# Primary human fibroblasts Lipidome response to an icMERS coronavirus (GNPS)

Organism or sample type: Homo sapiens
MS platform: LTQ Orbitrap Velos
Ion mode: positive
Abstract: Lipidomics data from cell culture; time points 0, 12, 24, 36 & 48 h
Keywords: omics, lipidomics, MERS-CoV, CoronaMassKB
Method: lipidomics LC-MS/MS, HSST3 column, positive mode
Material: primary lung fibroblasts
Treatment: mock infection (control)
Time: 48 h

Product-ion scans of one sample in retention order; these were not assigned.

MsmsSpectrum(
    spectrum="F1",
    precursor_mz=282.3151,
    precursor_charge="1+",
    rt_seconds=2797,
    mz_array=[142.1883, 165.1320, 177.1983, 208.2410, 212.2696, 222.0759, 223.1880, 224.2106, 225.1246, 236.2718, 240.2646, 247.2721, 248.0384, 265.2661, 266.0457],
    intensity_array=[5, 4, 5, 5, 12, 9, 2, 3, 2, 4, 3, 51, 3, 100, 3]
)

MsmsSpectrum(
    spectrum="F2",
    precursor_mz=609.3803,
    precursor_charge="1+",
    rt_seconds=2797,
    mz_array=[104.1069, 105.1100, 124.9997, 184.0729, 185.0766, 296.3303, 297.3331, 324.3602, 338.3758, 352.3928, 353.3976, 420.4022, 423.1697, 426.4055, 479.2316, 497.2427, 590.6588, 591.4584, 591.6649],
    intensity_array=[41, 4, 3, 100, 12, 22, 5, 2, 2, 21, 6, 4, 3, 2, 8, 4, 12, 5, 4]
)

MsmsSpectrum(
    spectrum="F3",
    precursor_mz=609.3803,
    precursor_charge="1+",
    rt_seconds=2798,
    mz_array=[184.1455, 185.1863, 325.1445, 355.3232, 434.5074, 477.5685, 479.4583, 497.3966, 533.5190, 534.6617, 535.5288, 548.7239, 549.6009, 551.4218, 552.4215, 553.3843, 573.6203, 577.4568, 590.5826, 591.5451, 592.5253],
    intensity_array=[14, 2, 3, 2, 3, 3, 2, 5, 4, 3, 4, 3, 9, 10, 10, 49, 5, 2, 73, 100, 12]
)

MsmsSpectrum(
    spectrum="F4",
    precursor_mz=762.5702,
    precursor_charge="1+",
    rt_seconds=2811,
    mz_array=[183.9878, 339.3815, 575.6379, 576.6317, 577.5891, 603.6989, 621.6254, 622.6042, 703.5845, 704.6296, 744.5498],
    intensity_array=[5, 2, 4, 4, 34, 10, 100, 2, 3, 4, 7]
)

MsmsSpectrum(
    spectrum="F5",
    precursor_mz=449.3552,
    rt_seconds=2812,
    mz_array=[85.0859, 99.0705, 100.0704, 123.0929, 141.0796, 142.0937, 143.0988, 149.0091, 151.1649, 165.1261, 195.1768, 289.1764, 290.1830, 291.1301, 307.2678, 308.2583, 309.1959, 333.4037, 391.4296, 393.2991, 403.4922, 407.4270, 413.4138, 417.3498, 430.3938, 431.4237, 432.2513, 433.1041],
    intensity_array=[17, 14, 8, 7, 61, 46, 10, 5, 5, 4, 4, 32, 69, 80, 7, 15, 25, 4, 28, 5, 4, 7, 11, 4, 6, 100, 6, 5]
)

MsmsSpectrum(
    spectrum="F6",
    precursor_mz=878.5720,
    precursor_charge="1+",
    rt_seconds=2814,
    mz_array=[287.0621, 419.7083, 554.7227, 612.7362, 623.6705, 679.5487, 691.1943, 695.5016, 701.1443, 720.7159, 726.7690, 728.6998, 735.6956, 742.5490, 750.0043, 773.8057, 777.7725, 791.6744, 792.6375, 818.6628, 819.6473, 823.4348, 842.7458, 846.6320, 848.1063, 860.6520, 861.6519, 862.5233],
    intensity_array=[11, 10, 12, 25, 20, 11, 12, 9, 9, 13, 12, 19, 10, 9, 14, 10, 10, 100, 10, 28, 21, 11, 9, 46, 17, 88, 43, 16]
)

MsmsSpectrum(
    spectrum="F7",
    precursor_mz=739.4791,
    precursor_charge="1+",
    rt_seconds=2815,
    mz_array=[184.0889, 185.0698, 503.4854, 556.6652, 598.6248, 608.7534, 641.5469, 679.5374, 680.5763, 681.5273, 683.5765, 721.6831],
    intensity_array=[100, 11, 3, 6, 6, 3, 2, 9, 79, 4, 3, 5]
)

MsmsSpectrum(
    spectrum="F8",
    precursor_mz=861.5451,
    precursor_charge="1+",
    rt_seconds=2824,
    mz_array=[299.0095, 345.3782, 519.5274, 523.3191, 555.5187, 575.8250, 601.6133, 605.5281, 623.5278, 625.4216, 676.7083, 711.9072, 723.6799, 729.5060, 744.9427, 759.7614, 760.7086, 775.8374, 776.6667, 798.7736, 801.7821, 802.5593, 803.7456, 826.6827, 829.7616, 843.1809, 843.8168, 844.8356],
    intensity_array=[5, 7, 6, 13, 5, 5, 100, 10, 5, 4, 52, 5, 5, 8, 4, 4, 4, 4, 25, 4, 13, 9, 7, 6, 9, 9, 43, 18]
)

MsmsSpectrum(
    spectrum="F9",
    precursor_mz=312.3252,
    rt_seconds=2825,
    mz_array=[111.1107, 122.0786, 123.0123, 127.1219, 135.1480, 136.0978, 154.2008, 166.1901, 180.0799, 183.1072, 184.2194, 197.1647, 203.1071, 224.2575, 241.1683, 242.2553, 246.2587, 252.2780, 256.1979, 257.2957, 267.2747, 268.2536, 268.9884, 280.3501, 293.2306, 294.2453, 295.1049, 300.1227],
    intensity_array=[2, 3, 3, 3, 5, 5, 2, 3, 2, 7, 5, 3, 3, 2, 7, 4, 3, 9, 3, 3, 14, 5, 2, 2, 3, 100, 22, 4]
)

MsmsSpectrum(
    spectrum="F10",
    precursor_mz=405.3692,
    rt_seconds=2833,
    mz_array=[293.2784, 387.4136],
    intensity_array=[100, 11]
)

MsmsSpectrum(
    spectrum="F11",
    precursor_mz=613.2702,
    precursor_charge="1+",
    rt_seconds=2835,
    mz_array=[239.2289, 325.3456, 327.2958, 339.4042, 340.1852, 341.3286, 355.1076, 356.1124, 357.1004, 358.1075, 594.1850, 595.6193, 596.3059],
    intensity_array=[52, 3, 14, 19, 37, 5, 3, 4, 7, 6, 3, 23, 100]
)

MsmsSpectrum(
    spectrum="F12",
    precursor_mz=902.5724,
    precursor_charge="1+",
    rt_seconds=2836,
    mz_array=[95.0851, 109.1012, 133.0855, 184.0728, 199.1689, 227.2000, 228.2031, 255.2309],
    intensity_array=[3, 3, 10, 7, 9, 100, 26, 13]
)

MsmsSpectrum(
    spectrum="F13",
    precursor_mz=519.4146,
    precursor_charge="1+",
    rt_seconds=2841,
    mz_array=[123.1067, 151.1508, 195.2202, 269.2993, 281.1718, 335.3773, 407.4339, 421.4313, 443.4139, 457.4724, 459.4533, 462.4612, 463.3858, 473.5333, 475.7114, 476.5814, 477.4576, 483.5795, 484.4777, 487.4334, 500.6732, 501.5829, 502.6134, 503.2867],
    intensity_array=[4, 2, 2, 3, 5, 3, 3, 2, 5, 5, 6, 3, 18, 10, 3, 4, 10, 11, 4, 5, 14, 100, 9, 7]
)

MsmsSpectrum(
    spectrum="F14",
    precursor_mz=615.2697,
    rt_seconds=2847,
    mz_array=[239.2614, 240.2664, 327.2020, 328.2924, 340.2647, 341.1363, 342.1029, 357.0848, 416.4592, 465.3080, 502.5977, 596.5887, 597.6442, 598.3254],
    intensity_array=[36, 11, 9, 8, 12, 6, 13, 2, 3, 2, 3, 11, 30, 100]
)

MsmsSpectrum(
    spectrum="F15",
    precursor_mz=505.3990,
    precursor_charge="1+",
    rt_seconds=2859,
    mz_array=[123.1299, 260.2822, 265.2803, 279.3400, 281.1804, 282.3110, 283.2337, 287.2731, 295.3078, 307.3780, 339.4107, 358.2150, 361.4214, 389.2690, 400.6775, 407.3993, 417.4358, 429.3600, 431.5024, 445.4709, 447.4683, 449.2205, 459.5429, 469.5622, 473.6856, 487.5259, 488.4657, 496.9519],
    intensity_array=[5, 3, 4, 4, 6, 3, 7, 4, 4, 5, 4, 4, 3, 7, 5, 8, 5, 4, 5, 7, 16, 6, 12, 12, 9, 100, 7, 12]
)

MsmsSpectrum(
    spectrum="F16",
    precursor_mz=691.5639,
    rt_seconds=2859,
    mz_array=[184.0729, 185.0766, 186.0773],
    intensity_array=[100, 29, 13]
)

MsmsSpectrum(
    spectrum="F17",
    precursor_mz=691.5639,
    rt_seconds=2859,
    mz_array=[184.0962, 185.0645, 186.0421, 567.5206, 672.7997, 673.6882],
    intensity_array=[100, 30, 10, 2, 4, 14]
)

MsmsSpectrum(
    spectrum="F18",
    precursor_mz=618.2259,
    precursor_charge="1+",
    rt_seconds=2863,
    mz_array=[279.2644, 280.3091, 295.1878, 308.2263, 309.2806, 333.3587, 337.1863, 352.3461, 411.1133, 421.5028, 489.4759, 498.5173, 506.5648, 512.1405, 520.7105, 544.4619, 546.6113, 558.6151, 560.5264, 573.6488, 574.6117, 582.5555, 583.3557, 585.4748, 586.5654, 599.6449, 600.5737, 601.5148],
    intensity_array=[7, 5, 5, 6, 8, 5, 5, 5, 5, 7, 7, 6, 10, 7, 8, 7, 9, 10, 8, 5, 5, 8, 12, 6, 6, 71, 100, 23]
)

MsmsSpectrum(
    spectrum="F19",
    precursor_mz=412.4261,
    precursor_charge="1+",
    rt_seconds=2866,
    mz_array=[109.1324, 123.1583, 167.1553, 191.1642, 301.2064, 310.3350, 334.3636, 342.3444, 352.3582, 355.3829, 356.3841, 370.3658, 376.3022, 377.4285, 378.4153, 383.3940, 393.4680, 394.4446, 395.3966],
    intensity_array=[4, 6, 9, 3, 8, 2, 3, 21, 13, 3, 6, 3, 7, 56, 8, 2, 2, 100, 53]
)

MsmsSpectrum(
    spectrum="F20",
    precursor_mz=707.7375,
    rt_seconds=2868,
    mz_array=[124.9994, 184.0729, 185.0766, 186.0773, 187.0806],
    intensity_array=[3, 100, 36, 28, 4]
)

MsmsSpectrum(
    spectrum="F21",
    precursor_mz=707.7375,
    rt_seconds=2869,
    mz_array=[184.0092, 185.0292, 186.0063, 187.0014, 354.3765, 354.9872, 651.4817, 689.7324],
    intensity_array=[68, 28, 20, 3, 100, 4, 9, 11]
)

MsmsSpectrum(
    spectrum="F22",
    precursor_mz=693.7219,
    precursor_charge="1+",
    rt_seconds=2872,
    mz_array=[184.0383, 184.9882, 185.9947, 340.3971, 355.8357, 569.5390, 637.5451, 675.6703, 676.6548],
    intensity_array=[71, 15, 5, 100, 2, 11, 2, 6, 2]
)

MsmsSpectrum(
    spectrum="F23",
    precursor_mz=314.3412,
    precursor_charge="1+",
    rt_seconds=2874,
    mz_array=[94.9264, 152.1299, 168.8141, 215.1863, 216.1861, 232.2646, 237.2734, 240.2705, 246.2818, 270.2911, 297.2781, 298.2374],
    intensity_array=[5, 14, 2, 3, 3, 4, 3, 8, 2, 3, 100, 2]
)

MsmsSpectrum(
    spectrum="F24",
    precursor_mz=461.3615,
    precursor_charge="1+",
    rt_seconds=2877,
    mz_array=[85.1147, 99.0933, 113.1521, 141.1414, 148.9975, 155.1111, 167.0937, 288.0023, 289.1582, 303.1782, 307.2238, 321.2573, 442.4785],
    intensity_array=[32, 39, 6, 80, 9, 51, 4, 3, 100, 73, 57, 40, 3]
)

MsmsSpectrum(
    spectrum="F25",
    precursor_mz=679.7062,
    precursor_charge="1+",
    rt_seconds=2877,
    mz_array=[184.0729, 185.0766, 340.3565],
    intensity_array=[100, 17, 37]
)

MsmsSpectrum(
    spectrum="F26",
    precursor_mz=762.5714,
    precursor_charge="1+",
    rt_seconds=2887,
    mz_array=[184.1009, 575.6069, 576.6704, 577.6385, 621.6053, 701.6155, 704.6750, 744.6953, 745.7009],
    intensity_array=[15, 5, 6, 38, 100, 2, 4, 6, 3]
)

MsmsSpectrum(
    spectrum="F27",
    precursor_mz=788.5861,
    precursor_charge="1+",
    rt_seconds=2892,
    mz_array=[184.0183, 601.5743, 602.5992, 603.6168, 604.6406, 605.5406, 646.6245, 647.5867, 729.5536, 730.6389, 732.4139, 770.6924, 771.7477],
    intensity_array=[25, 10, 17, 100, 3, 2, 2, 12, 9, 15, 8, 9, 6]
)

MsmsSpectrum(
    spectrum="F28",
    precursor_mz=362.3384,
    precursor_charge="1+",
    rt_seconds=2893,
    mz_array=[97.1242, 99.0642, 110.1215, 113.0768, 115.1160, 123.1492, 137.1675, 157.1399, 167.1178, 183.1585, 193.2162, 204.2119, 215.1870, 232.1107, 235.2563, 236.2528, 250.0015, 255.2467, 302.3214, 305.3527, 306.2591, 307.2619, 320.3157, 326.3614, 327.2546, 344.2536, 345.2493, 353.8466],
    intensity_array=[5, 15, 9, 6, 5, 8, 8, 10, 5, 5, 6, 7, 9, 6, 7, 6, 6, 13, 11, 17, 6, 23, 14, 10, 9, 100, 61, 6]
)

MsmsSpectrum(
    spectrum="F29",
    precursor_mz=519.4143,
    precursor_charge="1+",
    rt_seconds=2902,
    mz_array=[123.0963, 151.1504, 269.3020, 281.2577, 395.4811, 407.3907, 420.7754, 441.5244, 443.5432, 445.4934, 461.3954, 462.4176, 463.4487, 474.5614, 475.4730, 476.5681, 477.5781, 483.5268, 487.4766, 491.6541, 501.5739, 502.5368, 503.3270],
    intensity_array=[3, 4, 2, 7, 4, 2, 2, 3, 3, 2, 9, 3, 13, 3, 2, 4, 4, 10, 11, 2, 100, 11, 5]
)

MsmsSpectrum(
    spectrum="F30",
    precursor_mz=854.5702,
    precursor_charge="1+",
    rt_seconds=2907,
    mz_array=[184.0366, 306.1260, 467.4173, 526.4909, 552.5339, 566.7018, 568.4684, 580.5083, 588.5045, 599.7026, 616.9272, 669.7424, 671.5984, 740.9852, 751.6704, 752.5957, 753.7126, 767.5807, 769.6759, 794.5894, 795.6907, 796.7007, 818.7906, 820.8508, 822.7993, 836.1105, 836.7770, 837.7179],
    intensity_array=[100, 2, 2, 3, 3, 3, 3, 4, 3, 4, 2, 5, 5, 2, 2, 3, 9, 72, 12, 12, 13, 5, 3, 5, 3, 3, 24, 29]
)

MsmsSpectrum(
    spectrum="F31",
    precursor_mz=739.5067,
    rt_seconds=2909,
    mz_array=[146.9814, 155.0099, 184.0730, 185.0767, 211.0361, 556.4397, 608.6700, 680.4394, 739.5154],
    intensity_array=[3, 6, 100, 13, 4, 4, 3, 4, 13]
)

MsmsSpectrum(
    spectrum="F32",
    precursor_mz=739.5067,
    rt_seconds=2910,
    mz_array=[184.0432, 185.0490, 265.3350, 303.3634, 401.3212, 438.4875, 475.4572, 539.9160, 554.7057, 555.5823, 556.6121, 596.6702, 597.7263, 598.6521, 603.6455, 608.7944, 623.6292, 624.5846, 639.7393, 641.7059, 651.6454, 663.7611, 679.5638, 680.6473, 681.5500, 683.4691, 695.6575, 721.7394],
    intensity_array=[66, 8, 8, 3, 5, 3, 3, 3, 3, 5, 7, 4, 7, 26, 9, 10, 3, 5, 4, 4, 4, 4, 47, 100, 8, 4, 4, 13]
)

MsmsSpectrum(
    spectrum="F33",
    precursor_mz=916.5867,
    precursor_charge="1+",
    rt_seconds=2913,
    mz_array=[235.1855, 263.0430, 267.2257, 287.1523, 309.3507, 310.1193, 469.4902, 470.5170, 607.6284, 623.6206, 649.6122, 650.6480, 676.6115, 803.8088, 836.9153, 843.7041, 844.7271, 857.7214, 881.9453, 884.8094, 898.7794, 899.7180, 900.7810],
    intensity_array=[2, 2, 2, 2, 6, 18, 4, 6, 3, 7, 22, 100, 4, 3, 2, 5, 4, 4, 3, 36, 7, 4, 2]
)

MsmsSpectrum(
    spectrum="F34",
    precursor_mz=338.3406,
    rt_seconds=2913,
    mz_array=[95.0947, 156.1809, 170.1839, 177.1655, 184.2090, 212.2528, 226.2549, 254.2980, 268.3153, 296.3539, 303.3635, 321.3901, 322.0648],
    intensity_array=[2, 2, 2, 3, 3, 5, 5, 6, 5, 3, 50, 100, 3]
)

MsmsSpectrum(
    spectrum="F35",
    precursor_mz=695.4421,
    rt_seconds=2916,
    mz_array=[146.9815, 184.0729, 185.0766, 186.0773, 187.0801, 193.1581, 221.1531, 227.2001, 228.2034, 229.2067, 255.2305, 256.2346, 257.2366, 307.1108, 363.1711, 419.2334, 475.2967, 499.2591, 527.2559, 549.4756, 555.3173, 571.4573, 583.3156, 639.3789, 695.4393],
    intensity_array=[4, 100, 40, 33, 4, 4, 26, 12, 12, 5, 10, 13, 4, 2, 40, 30, 7, 2, 8, 2, 4, 3, 13, 17, 8]
)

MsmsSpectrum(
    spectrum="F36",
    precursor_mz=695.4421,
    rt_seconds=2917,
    mz_array=[184.0515, 185.1116, 186.0675, 255.2308, 256.2391, 336.2418, 363.2198, 419.2759, 475.2934, 565.3680, 570.5718, 571.6301, 583.4098, 611.4868, 621.4667, 639.4389, 640.1364, 647.5256, 661.5500, 677.5601],
    intensity_array=[13, 5, 3, 2, 2, 3, 7, 19, 19, 3, 6, 2, 17, 2, 3, 100, 5, 39, 3, 5]
)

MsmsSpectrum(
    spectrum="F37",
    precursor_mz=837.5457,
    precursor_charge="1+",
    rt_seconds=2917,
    mz_array=[95.0855, 106.8988, 107.0860, 124.9995, 146.9814, 174.8625, 175.8592, 184.0728, 185.0772, 196.2026, 215.1294, 227.2003, 228.2031, 255.2324, 268.2782, 271.9385, 288.3588, 396.1058, 429.1844, 518.2741, 547.4707, 569.4518, 600.7004, 654.3729, 693.4393, 716.4749, 811.8605, 826.0761],
    intensity_array=[7, 5, 3, 8, 51, 3, 3, 100, 12, 4, 3, 34, 20, 4, 4, 3, 4, 3, 3, 3, 18, 27, 4, 9, 6, 4, 3, 5]
)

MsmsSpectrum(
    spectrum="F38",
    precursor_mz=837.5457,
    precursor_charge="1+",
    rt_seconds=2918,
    mz_array=[577.7665, 651.6584, 652.6331, 654.2844, 696.7079, 752.6257, 777.6267, 778.7736, 805.7159, 819.5807],
    intensity_array=[2, 11, 100, 2, 4, 37, 2, 4, 3, 7]
)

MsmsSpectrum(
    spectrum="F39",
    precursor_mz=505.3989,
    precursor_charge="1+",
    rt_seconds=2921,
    mz_array=[123.1312, 139.0811, 167.1260, 211.2237, 221.0309, 245.2353, 251.2826, 281.3004, 283.0988, 321.3091, 344.1917, 363.3283, 391.4539, 393.3354, 407.4583, 411.2757, 417.2206, 429.4816, 431.4411, 449.4342, 461.5279, 463.5427, 469.5489, 473.6672, 477.5311, 487.5536, 488.9860, 496.9528],
    intensity_array=[3, 3, 4, 2, 2, 2, 3, 3, 2, 2, 2, 2, 4, 2, 3, 2, 7, 5, 8, 17, 3, 3, 12, 3, 7, 100, 5, 3]
)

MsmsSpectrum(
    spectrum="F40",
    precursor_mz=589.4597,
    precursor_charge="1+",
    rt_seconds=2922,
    mz_array=[149.1959, 233.2244, 247.1819, 251.2412, 265.2491, 313.3903, 321.3734, 325.3514, 327.4052, 337.4103, 339.3088, 351.3638, 401.3507, 477.5695, 501.6557, 513.5490, 515.6236, 529.5242, 531.4543, 532.9223, 533.5659, 543.6909, 553.5839, 554.6227, 557.7506, 570.5822, 571.6173, 572.6192],
    intensity_array=[5, 6, 5, 11, 16, 6, 8, 9, 7, 4, 37, 4, 4, 7, 4, 4, 14, 12, 47, 4, 11, 5, 9, 5, 5, 11, 100, 10]
)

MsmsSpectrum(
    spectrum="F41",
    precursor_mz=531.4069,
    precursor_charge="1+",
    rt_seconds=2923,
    mz_array=[111.0788, 122.9832, 167.1470, 185.1751, 273.1917, 291.1944, 345.2285, 345.8319, 363.2809, 475.3653, 512.5403, 513.4914],
    intensity_array=[7, 3, 5, 3, 42, 35, 100, 5, 2, 5, 4, 60]
)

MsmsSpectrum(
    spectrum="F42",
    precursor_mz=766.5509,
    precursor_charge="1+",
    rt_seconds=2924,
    mz_array=[184.0983, 185.0484, 341.4141, 372.3880, 373.4286, 375.3309, 403.3370, 441.2300, 543.6210, 583.5469, 623.6434, 624.6200, 625.6615, 626.6584, 636.5259, 661.6183, 679.6770, 689.9594, 690.8131, 705.6349, 706.6161, 707.5657, 708.7867, 723.4862, 734.7638, 747.7542, 748.6882, 749.6285],
    intensity_array=[100, 4, 7, 40, 24, 6, 6, 3, 2, 3, 5, 3, 75, 4, 2, 4, 32, 3, 3, 7, 17, 61, 22, 2, 4, 2, 22, 54]
)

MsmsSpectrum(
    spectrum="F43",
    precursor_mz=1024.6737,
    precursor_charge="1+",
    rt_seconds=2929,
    mz_array=[264.2604, 283.2218, 309.2873, 421.3152, 519.9107, 520.5784, 538.6478, 639.4803, 652.7159, 653.6946, 682.7100, 700.8378, 838.8899, 839.8818, 844.9275, 862.9296, 866.7838, 877.9735, 882.7140, 894.8954, 921.7076, 930.7657, 931.8086, 934.8954, 966.8521, 992.7913, 1006.7637, 1007.6829],
    intensity_array=[6, 9, 7, 4, 4, 41, 9, 3, 3, 9, 9, 7, 4, 4, 8, 19, 5, 3, 4, 6, 4, 4, 3, 3, 3, 16, 100, 7]
)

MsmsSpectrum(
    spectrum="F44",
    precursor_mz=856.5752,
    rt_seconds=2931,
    mz_array=[183.9944, 185.0965, 186.0661, 494.2214, 569.5229, 570.4279, 591.5300, 601.5718, 620.5403, 631.5853, 636.5267, 671.5308, 673.5846, 695.5760, 697.5762, 768.8232, 769.6278, 781.7433, 782.6672, 796.6807, 797.6278, 798.5764, 810.6338, 811.7980, 822.8331, 838.0876, 838.8086, 839.9021],
    intensity_array=[100, 22, 10, 4, 3, 3, 9, 3, 5, 8, 3, 14, 5, 3, 3, 4, 25, 7, 4, 5, 10, 7, 6, 3, 4, 4, 14, 5]
)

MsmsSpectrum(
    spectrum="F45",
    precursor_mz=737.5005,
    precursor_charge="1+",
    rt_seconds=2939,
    mz_array=[95.0847, 106.8948, 141.0213, 146.9816, 181.1783, 184.0727, 185.0769, 227.1978, 455.3112, 476.4104, 552.4988, 554.4902, 678.4814, 705.2567],
    intensity_array=[4, 3, 3, 6, 4, 100, 12, 4, 3, 3, 7, 64, 21, 3]
)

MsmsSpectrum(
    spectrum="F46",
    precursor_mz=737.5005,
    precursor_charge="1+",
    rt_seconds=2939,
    mz_array=[184.0770, 185.0739, 227.1711, 263.1946, 482.4030, 483.4254, 551.5911, 552.5895, 553.6099, 554.5134, 595.6061, 596.5984, 661.6287, 677.7745, 678.5900, 679.6338, 718.7576, 719.6757],
    intensity_array=[14, 2, 2, 2, 13, 8, 13, 80, 3, 3, 5, 39, 2, 10, 100, 9, 3, 11]
)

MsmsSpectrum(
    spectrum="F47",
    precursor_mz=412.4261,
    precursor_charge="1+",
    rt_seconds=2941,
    mz_array=[123.1037, 300.3412, 301.2303, 338.4057, 351.4120, 352.4137, 355.4043, 356.3533, 366.4496, 367.4367, 368.3771, 369.7296, 376.4555, 377.4271, 380.4632, 381.4707, 394.4499, 395.4479],
    intensity_array=[3, 32, 14, 22, 3, 5, 3, 4, 7, 14, 3, 5, 3, 7, 2, 4, 100, 22]
)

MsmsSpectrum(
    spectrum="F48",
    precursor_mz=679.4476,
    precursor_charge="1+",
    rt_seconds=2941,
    mz_array=[124.9995, 184.0730, 185.0767, 383.1400, 417.2197, 439.2028, 455.1964, 493.2494, 495.2642, 511.2602, 549.3122, 567.3217],
    intensity_array=[4, 100, 13, 2, 2, 6, 3, 6, 3, 15, 3, 7]
)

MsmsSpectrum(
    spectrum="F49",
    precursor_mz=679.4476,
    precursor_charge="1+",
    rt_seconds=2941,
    mz_array=[184.0846, 551.4338, 567.4078, 607.4549, 623.4885, 624.1337, 661.5620, 662.5654],
    intensity_array=[14, 2, 18, 4, 100, 3, 7, 3]
)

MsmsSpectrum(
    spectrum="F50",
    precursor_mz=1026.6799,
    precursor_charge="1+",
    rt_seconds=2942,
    mz_array=[90.9250, 90.9684, 93.0981, 133.0853, 184.0728, 184.8939, 199.1689, 227.1998, 228.2029, 255.2310, 256.2338, 278.7930, 283.2614, 534.3526, 577.3143, 625.9547, 710.2366, 769.6367, 860.3370],
    intensity_array=[5, 5, 5, 17, 16, 5, 14, 100, 26, 59, 16, 5, 14, 6, 6, 5, 5, 7, 6]
)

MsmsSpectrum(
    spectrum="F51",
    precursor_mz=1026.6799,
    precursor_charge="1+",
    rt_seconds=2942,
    mz_array=[227.1578, 228.2319, 255.3089, 264.3091, 283.3365, 388.2001, 520.6121, 521.5846, 522.6203, 538.8192, 540.7689, 599.6410, 665.8100, 673.6752, 684.8129, 846.6877, 849.3917, 863.0477, 863.9865, 903.8075, 967.1245, 974.3877, 990.9342, 994.8986, 996.9559, 1008.1356, 1008.8204, 1009.7518],
    intensity_array=[29, 5, 21, 5, 6, 5, 7, 17, 14, 6, 6, 8, 4, 4, 5, 9, 5, 8, 5, 6, 8, 4, 5, 4, 4, 10, 100, 27]
)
